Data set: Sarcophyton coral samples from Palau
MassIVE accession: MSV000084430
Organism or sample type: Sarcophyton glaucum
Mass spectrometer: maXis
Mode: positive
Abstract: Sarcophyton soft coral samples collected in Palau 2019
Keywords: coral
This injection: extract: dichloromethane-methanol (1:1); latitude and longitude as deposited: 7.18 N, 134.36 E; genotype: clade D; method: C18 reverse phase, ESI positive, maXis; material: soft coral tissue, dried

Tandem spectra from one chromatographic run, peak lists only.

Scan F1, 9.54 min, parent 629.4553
131.0615 / 0.03
136.0981 / 0.03
147.0978 / 0.04
161.1129 / 0.02
179.1213 / 0.03
203.0870 / 0.02
323.1877 / 0.07
325.2057 / 0.34
326.2070 / 0.09
327.2200 / 0.33
328.2267 / 0.07
341.2007 / 0.13
342.2047 / 0.03
343.2172 / 0.23
344.2187 / 0.04
345.2365 / 0.06
359.2101 / 0.02
361.1964 / 0.02
371.2151 / 0.04
567.4401 / 0.04
569.4519 / 0.02
608.6256 / 0.02
611.4423 / 0.02
626.4400 / 0.05
626.5359 / 0.10
627.4415 / 0.73
627.5239 / 0.07
629.4548 / 1.00

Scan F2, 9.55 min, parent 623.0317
287.9347 / 0.04
289.9320 / 0.06
331.9437 / 0.08
333.9410 / 0.04
351.9508 / 0.07
373.9568 / 0.03
393.9636 / 0.17
413.9699 / 0.11
415.9662 / 0.11
455.9834 / 0.16
457.9777 / 0.05
475.9902 / 0.14
477.9860 / 0.27
540.0046 / 0.80
541.0062 / 0.09
558.0151 / 0.24
623.0317 / 1.00

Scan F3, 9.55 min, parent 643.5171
95.0582 / 0.05
126.0083 / 0.04
245.2104 / 0.05
256.2499 / 0.04
262.2402 / 0.65
263.2433 / 0.18
264.2558 / 0.14
280.2524 / 0.24
281.2544 / 0.05
327.2208 / 0.05
334.3039 / 0.04
339.1820 / 0.04
341.1989 / 0.09
356.1893 / 0.05
357.1898 / 0.04
385.2274 / 0.04
500.4814 / 0.91
501.4833 / 0.38
502.4965 / 0.20
503.4975 / 0.06
518.4908 / 1.00
519.4936 / 0.43
520.5058 / 0.29
521.5076 / 0.06
581.4539 / 0.05
625.5043 / 0.05
640.4494 / 0.06
641.4704 / 0.20

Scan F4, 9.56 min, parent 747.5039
184.0552 / 1.00
185.0578 / 0.07
491.2576 / 0.06
497.3061 / 0.14
498.3094 / 0.04
744.5898 / 0.05
745.5909 / 0.04
747.5042 / 0.92

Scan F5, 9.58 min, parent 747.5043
184.0553 / 0.51
185.0582 / 0.04
313.2639 / 0.02
491.2598 / 0.07
492.2628 / 0.02
497.3056 / 0.16
498.3086 / 0.04
744.5927 / 0.02
745.5906 / 0.02
747.5040 / 1.00

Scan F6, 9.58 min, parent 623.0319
289.9315 / 0.05
331.9448 / 0.08
351.9512 / 0.06
393.9648 / 0.17
413.9717 / 0.11
415.9657 / 0.09
455.9843 / 0.15
457.9793 / 0.04
475.9897 / 0.18
477.9852 / 0.27
478.9817 / 0.04
540.0052 / 0.79
541.0055 / 0.09
558.0149 / 0.25
623.0317 / 1.00

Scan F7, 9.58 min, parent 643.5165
95.0579 / 0.04
109.0751 / 0.05
193.1026 / 0.04
256.2516 / 0.04
262.2402 / 0.73
263.2458 / 0.14
264.2545 / 0.13
280.2518 / 0.26
281.2556 / 0.06
325.2047 / 0.08
327.2171 / 0.08
341.1998 / 0.09
356.1872 / 0.10
357.1922 / 0.06
385.2288 / 0.04
500.4796 / 1.00
501.4834 / 0.42
502.4924 / 0.33
503.4970 / 0.07
518.4894 / 0.91
519.4932 / 0.37
520.5054 / 0.31
521.5014 / 0.05
581.4540 / 0.10
583.4689 / 0.08
584.4716 / 0.06
640.4612 / 0.09
641.4728 / 0.25

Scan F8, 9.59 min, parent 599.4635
133.0770 / 0.01
135.0969 / 0.01
157.0807 / 0.01
245.1382 / 0.01
315.1847 / 0.01
324.3143 / 0.01
339.1826 / 0.02
340.1881 / 0.03
341.2002 / 0.12
342.2023 / 0.02
343.2139 / 0.12
344.2218 / 0.04
345.2316 / 0.05
346.2350 / 0.02
347.2438 / 0.02
539.4094 / 0.01
578.5861 / 0.02
579.5914 / 0.01
580.5751 / 0.01
581.4524 / 0.02
596.4363 / 0.04
597.4482 / 0.34
599.4636 / 1.00

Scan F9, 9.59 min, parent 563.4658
81.0388 / 0.06
85.0723 / 0.07
95.0573 / 0.06
109.0736 / 0.06
121.0762 / 0.09
123.0937 / 0.07
135.0936 / 0.19
145.0800 / 0.14
149.1102 / 0.22
159.0974 / 0.12
173.1137 / 0.21
205.1791 / 0.10
215.1641 / 0.27
216.1666 / 0.10
233.1737 / 0.17
234.1766 / 0.09
257.2300 / 0.09
282.2666 / 0.21
307.2145 / 0.27
310.2963 / 0.21
311.3035 / 0.09
313.2639 / 1.00
314.2685 / 0.20
327.3282 / 0.07
560.5135 / 0.12
561.1304 / 0.08
561.3976 / 0.14
561.4564 / 0.07

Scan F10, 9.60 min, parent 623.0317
289.9310 / 0.06
329.9484 / 0.05
331.9439 / 0.09
351.9517 / 0.07
353.9471 / 0.05
393.9633 / 0.16
413.9708 / 0.12
415.9670 / 0.11
455.9836 / 0.18
457.9805 / 0.04
475.9893 / 0.18
477.9858 / 0.30
540.0042 / 0.82
541.0064 / 0.11
558.0166 / 0.28
623.0319 / 1.00

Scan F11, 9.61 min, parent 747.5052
124.9766 / 0.02
184.0551 / 1.00
185.0582 / 0.09
491.2577 / 0.02
497.3065 / 0.06
744.5928 / 0.06
745.5874 / 0.03
747.5046 / 0.29

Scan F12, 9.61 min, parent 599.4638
95.0611 / 0.01
121.0766 / 0.01
135.0951 / 0.01
139.0526 / 0.01
147.0952 / 0.01
159.0966 / 0.01
245.1407 / 0.01
315.1799 / 0.01
324.3159 / 0.01
325.2092 / 0.01
339.1863 / 0.01
340.1907 / 0.01
341.1999 / 0.10
342.2030 / 0.02
343.2154 / 0.14
344.2199 / 0.03
345.2312 / 0.08
346.2399 / 0.03
405.2971 / 0.02
578.5909 / 0.03
579.4395 / 0.01
579.5872 / 0.01
580.5663 / 0.01
581.4532 / 0.01
596.4365 / 0.05
597.3651 / 0.01
597.4481 / 0.30
599.4630 / 1.00

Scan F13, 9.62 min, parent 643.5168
121.0767 / 0.04
149.1104 / 0.04
256.2515 / 0.04
262.2404 / 0.53
263.2451 / 0.11
264.2553 / 0.16
280.2521 / 0.27
281.2567 / 0.06
325.2080 / 0.04
339.1833 / 0.04
341.2004 / 0.07
356.1871 / 0.15
357.1942 / 0.06
385.2266 / 0.06
387.2432 / 0.04
500.4810 / 0.82
501.4838 / 0.32
502.4947 / 0.23
503.4992 / 0.07
518.4907 / 1.00
519.4931 / 0.30
520.5040 / 0.30
521.5085 / 0.05
581.4534 / 0.13
582.4563 / 0.04
583.4630 / 0.09
640.4605 / 0.09
641.4709 / 0.24

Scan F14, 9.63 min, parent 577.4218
95.0571 / 0.01
105.0432 / 0.01
119.0601 / 0.01
121.0801 / 0.01
133.0777 / 0.02
135.0937 / 0.02
145.0798 / 0.01
147.0932 / 0.01
149.1113 / 0.01
159.0972 / 0.01
171.0978 / 0.01
173.1145 / 0.01
184.8724 / 0.01
275.1879 / 0.01
282.2677 / 0.01
301.2030 / 0.01
323.1918 / 0.01
325.2037 / 0.16
326.2074 / 0.03
327.2165 / 0.01
363.1628 / 0.03
364.1747 / 0.01
419.2339 / 0.01
420.2271 / 0.01
574.4559 / 0.02
575.4057 / 0.04
575.4596 / 0.03
577.4210 / 1.00

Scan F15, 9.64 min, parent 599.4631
107.0598 / 0.01
109.0748 / 0.01
121.0773 / 0.01
133.0793 / 0.01
195.0835 / 0.01
245.1356 / 0.05
259.1533 / 0.01
282.2719 / 0.01
283.1552 / 0.01
287.1861 / 0.01
289.1631 / 0.01
325.2003 / 0.01
339.1849 / 0.01
340.1941 / 0.01
341.2021 / 0.07
342.2049 / 0.01
343.2156 / 0.11
344.2198 / 0.02
345.2288 / 0.06
346.2360 / 0.01
391.2810 / 0.01
578.5877 / 0.02
579.4359 / 0.01
579.5899 / 0.01
581.4561 / 0.01
596.4385 / 0.05
597.4475 / 0.26
599.4633 / 1.00

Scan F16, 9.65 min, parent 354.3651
116.0805 / 0.03
195.1080 / 0.03
200.1829 / 0.03
230.1245 / 0.04
352.3423 / 0.05
354.3641 / 1.00

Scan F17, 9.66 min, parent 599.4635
107.0609 / 0.01
157.0799 / 0.01
159.0983 / 0.01
179.1256 / 0.01
185.1146 / 0.01
217.0663 / 0.01
245.1375 / 0.16
246.1414 / 0.03
287.1829 / 0.01
339.1783 / 0.01
340.1912 / 0.01
340.3133 / 0.01
341.1995 / 0.10
342.2020 / 0.02
343.2142 / 0.14
344.2185 / 0.03
345.2299 / 0.03
377.2932 / 0.01
379.2722 / 0.01
529.4186 / 0.01
571.4705 / 0.01
578.5831 / 0.02
579.5926 / 0.01
580.5668 / 0.01
581.4546 / 0.02
596.4330 / 0.04
597.4472 / 0.29
599.4635 / 1.00

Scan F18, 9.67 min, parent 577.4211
79.0251 / 0.04
95.0594 / 0.07
107.0611 / 0.11
119.0614 / 0.09
121.0767 / 0.05
123.0546 / 0.04
133.0791 / 0.10
145.0836 / 0.04
147.0927 / 0.05
149.1120 / 0.05
173.1120 / 0.05
174.1146 / 0.04
177.1448 / 0.04
187.1277 / 0.04
201.1441 / 0.04
227.1603 / 0.04
263.1847 / 0.04
284.8079 / 0.04
295.1784 / 0.06
319.2178 / 0.04
323.1920 / 0.05
325.2047 / 0.31
326.2024 / 0.06
363.1528 / 0.04
574.4520 / 0.09
575.3116 / 0.05
575.4225 / 0.31
577.4225 / 1.00

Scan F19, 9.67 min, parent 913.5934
104.0812 / 0.21
184.0539 / 0.17
207.9844 / 0.10
305.9708 / 0.25
341.0424 / 0.06
445.2916 / 0.08
446.2960 / 0.08
552.2768 / 0.08
579.2581 / 0.20
607.2556 / 0.09
639.2812 / 0.20
640.2891 / 0.06
659.3547 / 0.06
683.5224 / 0.42
684.5295 / 0.51
685.5328 / 0.15
686.6221 / 0.06
757.5074 / 0.06
827.5560 / 0.07
885.5618 / 0.14
909.5379 / 0.08
910.5504 / 0.07
910.6103 / 0.07
910.7209 / 1.00
911.5574 / 0.10
911.6033 / 0.08
911.7208 / 0.97
913.5906 / 0.61

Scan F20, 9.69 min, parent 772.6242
184.0551 / 1.00
185.0578 / 0.06
355.0608 / 0.03
497.3091 / 0.07
770.5975 / 0.02
772.6259 / 0.09

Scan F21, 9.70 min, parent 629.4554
85.0000 / 0.03
311.2128 / 0.03
323.1883 / 0.04
325.2038 / 0.16
326.2072 / 0.03
327.2187 / 0.23
328.2240 / 0.07
339.1856 / 0.03
341.2029 / 0.10
342.1686 / 0.04
342.2024 / 0.02
343.1763 / 0.03
343.2163 / 0.14
344.2231 / 0.04
357.1955 / 0.03
359.2108 / 0.02
371.2108 / 0.07
373.2275 / 0.06
567.4373 / 0.05
568.4437 / 0.02
569.4498 / 0.07
570.4460 / 0.03
571.4713 / 0.03
626.0411 / 0.02
626.4366 / 0.07
626.5301 / 0.14
627.4428 / 0.49
629.4565 / 1.00

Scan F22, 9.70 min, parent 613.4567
83.0557 / 0.02
84.9997 / 0.04
149.1121 / 0.02
195.1554 / 0.03
239.2239 / 0.02
297.1942 / 0.14
298.1996 / 0.03
309.2138 / 0.02
325.2050 / 0.10
326.2120 / 0.08
327.2182 / 0.06
328.2203 / 0.02
341.1956 / 0.02
355.1790 / 0.03
355.2087 / 0.02
357.2002 / 0.05
359.2208 / 0.07
387.2509 / 0.03
513.3958 / 0.02
527.3876 / 0.02
551.4137 / 0.05
555.4358 / 0.03
595.4330 / 0.02
610.4567 / 0.06
610.5085 / 0.03
611.3174 / 0.02
611.4423 / 0.33
613.4573 / 1.00

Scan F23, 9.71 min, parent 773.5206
184.0552 / 1.00
185.0587 / 0.06
223.0490 / 0.03
281.0385 / 0.02
284.9966 / 0.03
299.0505 / 0.06
355.0609 / 0.12
356.0619 / 0.03
359.0210 / 0.06
371.0934 / 0.04
429.0837 / 0.03
497.3058 / 0.16
498.3065 / 0.04
517.2748 / 0.07
518.2733 / 0.02
771.6299 / 0.03
773.5213 / 0.87

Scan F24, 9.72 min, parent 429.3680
83.0572 / 0.03
85.0736 / 0.03
95.0581 / 0.04
137.0728 / 0.05
149.0751 / 0.18
163.0557 / 0.03
163.0911 / 0.16
165.0708 / 1.00
166.0738 / 0.13
173.1121 / 0.05
175.0919 / 0.06
177.0730 / 0.21
184.0557 / 0.04
186.0881 / 0.03
187.0940 / 0.06
189.1097 / 0.04
191.0882 / 0.16
191.1245 / 0.04
201.1096 / 0.08
203.1239 / 0.03
205.1059 / 0.17
206.1088 / 0.04
219.1218 / 0.07
220.1240 / 0.03
233.1376 / 0.03
303.2190 / 0.04
427.2980 / 0.05
429.3658 / 0.11

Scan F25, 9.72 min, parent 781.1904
184.0552 / 0.24
185.0556 / 0.02
196.0557 / 0.03
223.0453 / 0.04
225.0394 / 0.03
262.2397 / 0.02
284.9985 / 0.03
286.9948 / 0.02
299.0531 / 0.04
301.0497 / 0.04
343.0112 / 0.02
355.0591 / 0.06
356.0603 / 0.04
357.0604 / 0.06
358.0587 / 0.02
359.0195 / 0.02
360.0255 / 0.03
361.0169 / 0.03
372.0933 / 0.03
373.0869 / 0.03
429.0838 / 0.02
431.0800 / 0.04
518.4866 / 0.02
639.5372 / 0.04
723.5311 / 0.04
779.5614 / 0.02
779.6492 / 0.03
781.1898 / 1.00

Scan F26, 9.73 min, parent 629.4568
109.0788 / 0.01
163.1269 / 0.02
231.1195 / 0.02
323.1891 / 0.02
325.2051 / 0.30
326.2068 / 0.06
327.2211 / 0.19
328.2240 / 0.04
341.1967 / 0.06
342.2078 / 0.02
343.2141 / 0.08
345.2343 / 0.08
355.0629 / 0.02
357.1957 / 0.02
371.2061 / 0.02
373.2242 / 0.03
375.2322 / 0.02
377.2968 / 0.02
567.4308 / 0.03
568.4657 / 0.03
569.3996 / 0.02
569.4420 / 0.02
608.6313 / 0.02
626.4184 / 0.02
626.5301 / 0.10
627.4438 / 0.25
627.5396 / 0.05
629.4562 / 1.00

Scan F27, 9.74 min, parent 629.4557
161.1103 / 0.01
183.0996 / 0.01
218.1365 / 0.01
311.2076 / 0.01
323.1880 / 0.03
325.2050 / 0.30
326.2087 / 0.06
327.2194 / 0.23
328.2254 / 0.06
341.1991 / 0.06
342.2031 / 0.02
343.2171 / 0.08
344.2244 / 0.02
345.2314 / 0.04
355.0604 / 0.02
357.1919 / 0.02
359.2832 / 0.01
371.2141 / 0.02
373.2250 / 0.02
568.4661 / 0.04
569.4159 / 0.01
569.4553 / 0.02
608.6304 / 0.02
626.4461 / 0.02
626.5341 / 0.06
627.4454 / 0.17
627.5405 / 0.04
629.4547 / 1.00

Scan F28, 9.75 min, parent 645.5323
193.1012 / 0.15
262.2393 / 0.45
263.2425 / 0.11
264.2556 / 0.75
265.2608 / 0.20
280.2515 / 0.42
281.2552 / 0.07
327.2210 / 0.19
341.2006 / 0.10
356.1870 / 0.69
357.1913 / 0.21
358.1949 / 0.05
387.2416 / 0.17
500.4806 / 0.75
501.4825 / 0.23
502.4950 / 0.82
503.4984 / 0.31
518.4904 / 0.71
519.4934 / 0.26
520.5051 / 0.91
521.5081 / 0.33
522.5191 / 0.06
582.4561 / 0.14
583.4702 / 0.55
584.4725 / 0.17
627.5228 / 0.07
642.4781 / 0.27
643.4886 / 1.00

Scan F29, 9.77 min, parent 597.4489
133.0788 / 0.02
135.0944 / 0.02
149.1107 / 0.01
175.1326 / 0.02
193.0643 / 0.02
259.1527 / 0.01
283.1730 / 0.02
285.1336 / 0.01
339.1852 / 0.06
340.1865 / 0.02
340.3130 / 0.02
341.2000 / 0.19
342.2025 / 0.05
343.2160 / 0.20
344.2200 / 0.03
345.2301 / 0.05
499.4044 / 0.02
535.4091 / 0.02
541.4282 / 0.01
551.4034 / 0.01
553.4612 / 0.02
578.5863 / 0.02
579.4358 / 0.01
580.5748 / 0.01
581.4511 / 0.02
594.4171 / 0.02
595.4330 / 0.32
597.4466 / 1.00

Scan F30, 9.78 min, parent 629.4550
147.0967 / 0.03
231.1231 / 0.05
311.2113 / 0.02
323.1834 / 0.03
325.2044 / 0.42
326.2068 / 0.12
327.2214 / 0.30
328.2227 / 0.09
329.2003 / 0.02
341.1992 / 0.10
342.2065 / 0.02
343.2150 / 0.11
344.2218 / 0.03
345.2242 / 0.02
357.1973 / 0.05
371.2148 / 0.08
373.1900 / 0.04
373.2253 / 0.09
375.2087 / 0.02
377.2977 / 0.02
567.4386 / 0.03
568.4651 / 0.02
569.4510 / 0.06
611.4570 / 0.02
626.4710 / 0.07
626.5371 / 0.09
627.4460 / 0.33
629.4538 / 1.00

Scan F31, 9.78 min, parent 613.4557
84.9995 / 0.05
177.1436 / 0.02
195.1546 / 0.04
203.1607 / 0.02
257.2305 / 0.02
261.1353 / 0.02
297.1971 / 0.09
298.1994 / 0.02
299.1888 / 0.02
325.2055 / 0.19
326.2128 / 0.04
327.2187 / 0.14
328.2263 / 0.04
355.1851 / 0.02
356.2091 / 0.02
357.1990 / 0.06
359.2208 / 0.08
377.2304 / 0.03
553.4263 / 0.03
555.4352 / 0.03
557.4521 / 0.02
569.4533 / 0.02
592.5931 / 0.02
596.4423 / 0.02
610.4290 / 0.04
610.5078 / 0.03
611.4420 / 0.32
613.4551 / 1.00

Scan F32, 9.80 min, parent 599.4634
259.1554 / 0.02
287.1897 / 0.03
325.2054 / 0.02
341.2001 / 0.24
342.2033 / 0.05
343.2146 / 0.23
344.2178 / 0.05
345.1946 / 0.02
345.2319 / 0.09
578.5932 / 0.02
581.4529 / 0.02
583.4700 / 0.04
596.4354 / 0.06
597.4474 / 0.77
599.4642 / 1.00

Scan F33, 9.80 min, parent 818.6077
86.0683 / 0.14
104.0791 / 0.06
127.1243 / 0.04
132.0803 / 0.05
141.1429 / 0.04
146.9600 / 0.23
161.1106 / 0.06
184.0551 / 0.51
224.1868 / 0.10
613.5507 / 0.12
614.5684 / 0.05
624.5760 / 0.06
635.5345 / 0.26
636.5425 / 0.13
637.5463 / 0.06
690.5740 / 0.04
757.5059 / 0.05
759.5305 / 1.00
760.5360 / 0.55
761.5370 / 0.10
763.5141 / 0.12
764.5235 / 0.05
798.5930 / 0.14
799.5925 / 0.12
815.5844 / 0.07
815.6349 / 0.05
816.5999 / 0.49
818.6092 / 0.77

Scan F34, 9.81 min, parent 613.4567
85.0007 / 0.02
95.0592 / 0.02
137.1099 / 0.02
167.1220 / 0.02
177.1459 / 0.02
184.8703 / 0.02
195.1556 / 0.02
243.1589 / 0.02
297.1981 / 0.02
299.1459 / 0.01
299.1888 / 0.02
323.1879 / 0.02
325.2051 / 0.13
326.2112 / 0.04
327.2197 / 0.26
328.2243 / 0.07
342.1996 / 0.02
343.2180 / 0.02
355.1732 / 0.02
357.1964 / 0.07
359.2173 / 0.09
555.4523 / 0.02
581.4142 / 0.02
592.6021 / 0.03
610.4413 / 0.05
610.5034 / 0.02
611.4421 / 0.26
613.4570 / 1.00

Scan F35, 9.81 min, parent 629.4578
85.0002 / 0.07
121.0809 / 0.03
133.0787 / 0.04
179.1234 / 0.04
231.1195 / 0.04
264.2570 / 0.04
284.9990 / 0.04
311.2069 / 0.04
323.1884 / 0.05
325.2043 / 0.24
326.2039 / 0.06
327.2203 / 0.24
328.2245 / 0.04
341.2011 / 0.13
342.2058 / 0.03
343.2175 / 0.09
344.2209 / 0.03
357.1998 / 0.06
371.2091 / 0.11
372.2228 / 0.03
373.2238 / 0.13
569.4508 / 0.13
570.4541 / 0.05
626.4543 / 0.10
626.5387 / 0.23
627.4521 / 0.52
627.5297 / 0.11
629.4572 / 1.00

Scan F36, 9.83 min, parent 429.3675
107.0594 / 0.05
137.0732 / 0.07
139.0559 / 0.03
149.0743 / 0.11
151.0557 / 0.04
159.0970 / 0.04
161.0739 / 0.03
163.0911 / 0.30
164.0989 / 0.03
165.0707 / 1.00
166.0749 / 0.06
167.0501 / 0.07
173.1147 / 0.04
175.0930 / 0.09
177.0719 / 0.23
177.1083 / 0.05
187.0952 / 0.05
191.0891 / 0.22
192.0911 / 0.03
201.1123 / 0.07
205.1043 / 0.23
219.1226 / 0.07
233.1412 / 0.06
275.1891 / 0.04
331.2528 / 0.04
401.3351 / 0.04
427.2941 / 0.06
429.3680 / 0.18

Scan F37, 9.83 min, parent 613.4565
84.9992 / 0.07
121.0754 / 0.02
192.1050 / 0.02
195.1572 / 0.04
297.1949 / 0.09
325.2054 / 0.18
326.2087 / 0.07
327.2209 / 0.13
328.2216 / 0.03
341.1978 / 0.02
355.1836 / 0.02
355.2115 / 0.04
357.1957 / 0.13
358.2015 / 0.06
359.2188 / 0.11
360.2125 / 0.03
360.2438 / 0.02
361.2250 / 0.02
513.3860 / 0.02
553.4217 / 0.03
555.4365 / 0.04
556.4434 / 0.02
592.6038 / 0.05
593.6051 / 0.02
595.4390 / 0.02
610.4599 / 0.04
611.4417 / 0.37
613.4561 / 1.00

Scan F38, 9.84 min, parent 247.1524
107.0334 / 0.05
124.0625 / 1.00
125.0686 / 0.11
147.0587 / 0.03
148.0655 / 0.17
165.0931 / 0.15
185.0765 / 0.03
188.0820 / 0.04

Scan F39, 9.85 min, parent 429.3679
109.0749 / 0.03
135.0585 / 0.04
137.0745 / 0.04
149.0747 / 0.13
150.0777 / 0.02
163.0922 / 0.16
165.0347 / 0.02
165.0709 / 1.00
166.0750 / 0.09
167.0520 / 0.03
175.0923 / 0.06
177.0722 / 0.18
177.1080 / 0.03
178.0753 / 0.03
187.0932 / 0.04
189.1089 / 0.02
191.0889 / 0.13
193.1016 / 0.02
201.1109 / 0.04
203.0910 / 0.03
205.1047 / 0.15
219.1222 / 0.08
233.1394 / 0.03
247.1556 / 0.02
261.1725 / 0.03
289.2055 / 0.02
317.2366 / 0.03
429.3661 / 0.12

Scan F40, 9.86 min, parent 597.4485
93.0439 / 0.01
289.1659 / 0.02
300.2790 / 0.01
313.1680 / 0.01
313.2604 / 0.02
323.1850 / 0.01
339.1846 / 0.05
339.2812 / 0.02
340.1898 / 0.01
341.1999 / 0.18
342.2041 / 0.05
343.2162 / 0.08
344.2230 / 0.03
345.2305 / 0.04
459.3806 / 0.01
501.3923 / 0.01
513.3889 / 0.02
537.4485 / 0.01
553.4585 / 0.01
578.5884 / 0.02
579.4315 / 0.01
580.5709 / 0.01
581.4559 / 0.02
581.5684 / 0.01
583.4681 / 0.02
594.4271 / 0.01
595.4330 / 0.12
597.4481 / 1.00

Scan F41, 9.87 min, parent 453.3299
95.0552 / 0.03
184.8695 / 0.04
187.0181 / 1.00
188.0232 / 0.12
205.0297 / 0.08
219.0857 / 0.02
295.1409 / 0.03
451.2460 / 0.03
453.3283 / 0.12

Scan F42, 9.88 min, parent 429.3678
119.0610 / 0.03
131.0625 / 0.03
135.0574 / 0.05
137.0735 / 0.06
139.0523 / 0.02
149.0742 / 0.11
159.0975 / 0.02
163.0920 / 0.18
165.0713 / 1.00
166.0753 / 0.11
173.1151 / 0.03
175.0921 / 0.08
177.0715 / 0.17
177.1077 / 0.03
179.0868 / 0.03
187.0921 / 0.03
189.1108 / 0.03
191.0885 / 0.15
192.0925 / 0.03
201.1121 / 0.03
205.1054 / 0.13
206.1117 / 0.02
215.1266 / 0.03
219.1232 / 0.11
233.1381 / 0.05
289.2045 / 0.02
401.3370 / 0.03
429.3676 / 0.15

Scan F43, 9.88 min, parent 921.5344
565.1982 / 0.03
583.2061 / 0.04
584.2133 / 0.02
593.1944 / 0.07
594.1979 / 0.03
595.1957 / 0.03
625.2216 / 1.00
626.2245 / 0.41
627.2205 / 0.35
628.2233 / 0.11
642.2239 / 0.09
643.2326 / 0.41
644.2339 / 0.15
645.2298 / 0.16
646.2322 / 0.05
903.5259 / 0.10
904.5270 / 0.07
905.5267 / 0.06
906.5215 / 0.02
921.5342 / 0.11

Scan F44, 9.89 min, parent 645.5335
256.2562 / 0.06
262.2401 / 0.18
263.2455 / 0.07
264.2566 / 0.84
265.2605 / 0.18
280.2530 / 0.40
281.2547 / 0.06
327.2211 / 0.10
341.2004 / 0.07
356.1864 / 0.06
386.2319 / 0.07
387.2451 / 0.08
500.4782 / 0.30
501.4827 / 0.11
502.4959 / 1.00
503.4980 / 0.43
504.5031 / 0.06
518.4899 / 0.33
519.4913 / 0.07
520.5073 / 0.93
521.5090 / 0.38
522.5162 / 0.07
581.4534 / 0.10
582.4573 / 0.45
583.4647 / 0.26
584.4723 / 0.10
642.4785 / 0.62
643.4894 / 0.91

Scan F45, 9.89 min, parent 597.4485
147.0950 / 0.01
167.0488 / 0.01
211.0789 / 0.01
311.1876 / 0.01
324.3165 / 0.01
327.2177 / 0.01
339.1855 / 0.06
340.1860 / 0.01
341.1994 / 0.28
342.2070 / 0.06
343.2139 / 0.09
344.2185 / 0.02
345.2345 / 0.02
485.3891 / 0.01
513.3896 / 0.01
539.4147 / 0.01
551.4095 / 0.02
553.4608 / 0.01
554.4556 / 0.01
578.5885 / 0.02
579.4330 / 0.01
579.5827 / 0.01
580.5649 / 0.01
581.4523 / 0.02
583.4668 / 0.04
594.4187 / 0.01
595.4356 / 0.13
597.4482 / 1.00

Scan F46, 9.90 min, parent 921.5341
305.9711 / 0.02
565.1984 / 0.04
583.2057 / 0.05
593.1949 / 0.07
594.2012 / 0.02
595.1892 / 0.02
625.2209 / 1.00
626.2246 / 0.38
627.2198 / 0.34
628.2210 / 0.11
642.2245 / 0.08
643.2314 / 0.38
644.2349 / 0.17
645.2299 / 0.13
646.2311 / 0.04
903.5211 / 0.10
904.5242 / 0.07
905.5249 / 0.05
906.5266 / 0.02
921.5338 / 0.12

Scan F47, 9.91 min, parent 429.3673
95.0589 / 0.02
135.0586 / 0.05
137.0732 / 0.04
139.0517 / 0.02
149.0746 / 0.12
161.0772 / 0.03
163.0920 / 0.15
164.0942 / 0.02
165.0713 / 1.00
166.0736 / 0.09
173.0797 / 0.03
173.1119 / 0.02
175.0927 / 0.05
177.0731 / 0.16
178.0763 / 0.02
187.0930 / 0.04
191.0885 / 0.19
201.1110 / 0.04
203.0864 / 0.03
205.1055 / 0.13
206.1067 / 0.02
219.1215 / 0.08
233.1390 / 0.05
247.1542 / 0.03
261.1700 / 0.03
411.3530 / 0.03
427.2926 / 0.03
429.3664 / 0.11

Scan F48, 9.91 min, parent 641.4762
262.2398 / 0.09
264.2562 / 0.22
280.2526 / 0.12
325.2046 / 0.14
327.2234 / 0.04
339.1837 / 0.03
341.1992 / 0.05
383.2138 / 0.08
385.2276 / 0.13
386.2322 / 0.03
387.2426 / 0.06
500.4808 / 0.15
501.4826 / 0.05
502.4953 / 0.35
503.4983 / 0.03
518.4890 / 0.16
520.5047 / 0.28
521.5099 / 0.05
579.4399 / 0.17
580.4396 / 0.07
581.4524 / 0.55
582.4547 / 0.19
583.4641 / 0.12
584.4725 / 0.03
638.4526 / 0.04
638.5334 / 0.03
639.4598 / 0.29
641.4750 / 1.00

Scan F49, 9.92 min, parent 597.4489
121.0767 / 0.02
135.0934 / 0.02
145.0784 / 0.02
171.0966 / 0.01
300.2841 / 0.02
324.3136 / 0.01
325.2025 / 0.03
327.2162 / 0.01
339.1840 / 0.06
340.1879 / 0.02
341.1996 / 0.18
342.2014 / 0.05
343.2161 / 0.23
344.2175 / 0.05
345.2316 / 0.03
539.4417 / 0.01
541.4275 / 0.01
551.4437 / 0.02
553.4540 / 0.02
554.4570 / 0.02
578.5840 / 0.02
580.4427 / 0.02
580.5717 / 0.01
581.4532 / 0.03
583.4669 / 0.10
594.4884 / 0.01
595.4325 / 0.24
597.4482 / 1.00

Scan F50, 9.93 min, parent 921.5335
565.1996 / 0.03
583.2075 / 0.05
584.2094 / 0.03
593.1934 / 0.06
625.2215 / 1.00
626.2244 / 0.40
627.2211 / 0.37
628.2237 / 0.12
629.2267 / 0.02
642.2240 / 0.09
643.2312 / 0.42
644.2343 / 0.17
645.2306 / 0.13
646.2333 / 0.04
903.5215 / 0.10
904.5261 / 0.07
905.5222 / 0.04
906.5236 / 0.02
921.5344 / 0.10

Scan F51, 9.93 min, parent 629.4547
109.0734 / 0.01
201.1121 / 0.01
311.2116 / 0.01
323.1885 / 0.01
325.2040 / 0.16
326.2105 / 0.03
327.2193 / 0.06
328.2263 / 0.02
341.2023 / 0.01
342.2030 / 0.01
343.2139 / 0.03
344.2212 / 0.01
357.2001 / 0.01
371.2129 / 0.02
373.2285 / 0.01
567.4384 / 0.02
569.4510 / 0.01
570.4564 / 0.01
583.4660 / 0.01
611.4497 / 0.01
626.4511 / 0.01
626.5369 / 0.02
627.4532 / 0.13
627.5460 / 0.02
629.4545 / 1.00
